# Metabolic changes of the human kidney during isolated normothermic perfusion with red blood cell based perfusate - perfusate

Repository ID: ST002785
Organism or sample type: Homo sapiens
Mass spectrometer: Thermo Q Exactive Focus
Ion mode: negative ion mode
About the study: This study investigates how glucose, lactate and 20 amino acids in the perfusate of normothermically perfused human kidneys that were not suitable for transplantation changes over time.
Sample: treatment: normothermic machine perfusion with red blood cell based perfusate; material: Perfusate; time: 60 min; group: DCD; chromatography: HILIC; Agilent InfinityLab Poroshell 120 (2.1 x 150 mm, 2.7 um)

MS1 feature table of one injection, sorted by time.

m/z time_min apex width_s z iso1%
131.061 2.25 3.1e4 16 - -
159.156 2.26 1.1e5 16 - -
136.028 2.27 3.3e4 10 - -
136.034 2.28 1.3e5 12 - -
183.934 2.28 2.9e4 24 - -
223.111 2.28 7.1e4 15 - -
159.048 2.29 1.1e5 18 1 14
188.137 2.30 1.7e5 20 - -
159.159 2.31 2.9e4 5 - -
168.999 2.33 9.5e4 20 - -
229.020 2.33 4.6e4 11 - -
293.176 2.33 3.9e4 25 - -
204.976 2.33 6.0e4 12 - -
453.176 2.35 3.8e4 14 - -
248.080 2.35 3.0e4 16 - -
113.097 2.36 2.3e5 10 - -
159.158 2.39 7.1e4 6 - -
136.899 2.40 3.6e4 4 - -
158.091 2.41 6.7e4 29 - -
197.031 2.44 5.1e4 20 - -
136.863 2.47 1.5e5 77 - -
159.158 2.50 7.7e4 3 - -
136.899 2.56 3.3e4 7 - -
159.051 2.58 6.1e4 6 - -
163.077 2.62 4.0e4 39 - -
353.160 2.64 1.2e5 22 - -
302.066 2.64 3.5e4 47 - -
293.054 2.64 2.9e4 13 - -
389.137 2.66 3.3e4 22 - -
145.087 2.66 3.3e4 78 - -
278.153 2.67 3.7e4 15 - -
135.045 2.69 4.2e4 51 - -
159.156 2.69 1.3e5 5 - -
196.083 2.70 1.6e5 37 - -
242.176 2.70 9.8e4 43 - -
159.048 2.71 1.3e5 5 - -
162.110 2.72 3.3e4 21 - -
161.107 2.75 2.4e5 48 - -
327.198 2.75 3.3e4 22 - -
198.080 2.76 5.7e4 29 - -
